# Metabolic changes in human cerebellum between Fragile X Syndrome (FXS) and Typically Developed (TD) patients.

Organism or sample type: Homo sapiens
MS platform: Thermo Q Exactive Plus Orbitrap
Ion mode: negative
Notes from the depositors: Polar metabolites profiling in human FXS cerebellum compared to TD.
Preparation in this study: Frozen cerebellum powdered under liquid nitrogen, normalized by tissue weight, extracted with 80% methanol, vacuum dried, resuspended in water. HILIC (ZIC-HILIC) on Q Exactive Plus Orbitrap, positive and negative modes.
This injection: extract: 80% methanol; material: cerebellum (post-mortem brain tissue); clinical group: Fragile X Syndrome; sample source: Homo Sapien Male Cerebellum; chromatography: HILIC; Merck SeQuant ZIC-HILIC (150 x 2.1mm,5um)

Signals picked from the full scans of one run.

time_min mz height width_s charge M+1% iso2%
1.16 134.035 2.3e5 6 - - -
1.16 120.056 2.2e5 6 - - -
1.16 148.051 2.2e5 6 - - -
1.16 92.024 2.1e5 6 - - -
1.16 157.051 2.1e5 6 - - -
1.16 131.035 2.1e5 4 - - -
1.16 171.067 2.0e5 6 - - -
1.16 123.055 2.0e5 6 - - -
1.16 136.051 2.0e5 6 - - -
1.16 130.040 1.9e5 6 - - -
1.26 106.040 1.5e6 6 - - -
1.26 129.091 3.8e5 7 - - -
1.26 145.051 2.5e5 4 - - -
1.28 94.979 2.8e5 9 - - -
1.31 93.033 1.1e6 13 - - -
1.33 143.107 2.4e5 51 - - -
1.36 80.964 2.9e5 9 - - -
1.36 117.928 2.7e5 34 - - -
1.41 106.040 8.1e5 6 - - -
1.43 146.965 5.1e5 60 - - -
1.48 80.964 2.6e5 4 - - -
1.50 121.028 1.9e5 26 - - -
1.53 129.091 4.2e5 13 - - -
1.53 89.023 2.6e5 12 - - -
1.55 106.040 3.0e6 10 1 5 1
1.55 107.035 9.0e5 9 1 4 -
1.55 132.056 6.2e5 10 1 7 -
1.55 109.040 6.0e5 10 - - -
1.55 83.024 5.6e5 4 - - -
1.55 145.051 5.1e5 10 - - -
1.55 91.029 2.7e5 10 - - -
1.55 80.964 2.5e5 9 - - -
1.55 148.051 2.4e5 10 - - -
1.55 134.035 2.3e5 10 - - -
1.55 171.067 2.3e5 9 - - -
1.55 157.051 2.2e5 6 - - -
1.55 120.056 2.2e5 13 - - -
1.55 123.055 2.1e5 9 - - -
1.55 130.040 2.0e5 16 - - -
1.55 163.062 2.0e5 10 - - -
1.55 136.051 2.0e5 10 - - -
1.55 92.024 1.9e5 10 - - -
1.55 133.051 1.9e5 10 - - -
1.55 150.066 1.9e5 10 - - -
1.63 83.024 5.8e5 6 - - -
1.63 131.035 2.0e5 13 - - -
1.67 129.091 3.8e5 4 - - -
1.70 107.035 5.4e5 6 - - -
1.70 94.979 2.8e5 7 - - -
1.75 107.035 7.0e5 6 - - -
1.75 117.927 2.6e5 18 - - -
1.77 94.979 2.5e5 4 - - -
1.82 80.964 2.5e5 18 - - -
1.85 888.626 3.0e5 10 1 58 24
1.85 904.620 3.0e5 10 1 53 -
1.87 906.636 1.9e5 15 - - -
1.89 106.040 1.6e6 6 - - -
1.89 265.148 3.7e5 10 1 12 5
1.89 786.531 3.3e5 12 1 46 -
1.89 885.552 2.8e5 10 1 52 20
1.89 393.769 2.5e5 12 2 48 -
1.92 788.547 7.8e5 13 1 47 14
1.92 107.035 5.0e5 12 - - -
1.92 91.021 1.9e5 23 - - -
1.94 133.991 2.5e5 37 - - -
1.97 134.894 4.3e5 18 - - -
1.97 227.201 1.3e7 7 1 16 1
1.97 374.245 8.3e5 9 1 24 -
1.99 117.928 2.8e5 7 - - -
2.02 106.040 1.9e6 6 1 6 -
2.02 93.033 1.1e6 13 - - -
2.02 219.175 8.0e5 16 1 18 2
2.02 129.091 3.9e5 4 - - -
2.02 132.056 3.4e5 6 - - -
2.02 145.051 3.1e5 12 - - -
2.02 239.060 3.0e5 13 - - -
2.02 236.096 2.2e5 7 1 12 9
2.02 84.008 2.0e5 41 - - -
2.04 143.107 2.7e5 6 - - -
2.14 129.091 3.6e5 9 - - -
2.16 165.040 3.8e5 10 - - -
2.16 94.979 2.6e5 6 - - -
2.19 146.965 3.3e5 23 - - -
2.19 134.894 2.6e5 6 - - -
2.19 84.008 1.9e5 16 - - -
2.21 143.107 4.0e5 15 1 8 -
2.24 93.033 1.1e6 12 - - -
2.28 106.040 2.3e6 6 1 5 -
2.28 83.024 5.8e5 6 - - -
2.28 109.040 5.1e5 6 - - -
2.28 145.051 4.5e5 6 - - -
2.28 132.056 4.4e5 6 - - -
2.28 129.091 3.9e5 7 - - -
2.28 91.029 2.8e5 6 - - -
2.28 187.006 2.7e5 9 - - -
2.28 131.035 2.1e5 6 - - -
2.28 120.056 1.9e5 6 - - -
2.31 107.035 6.0e5 6 - - -
2.36 129.091 4.2e5 10 - - -
2.39 285.126 2.9e5 5 1 17 -
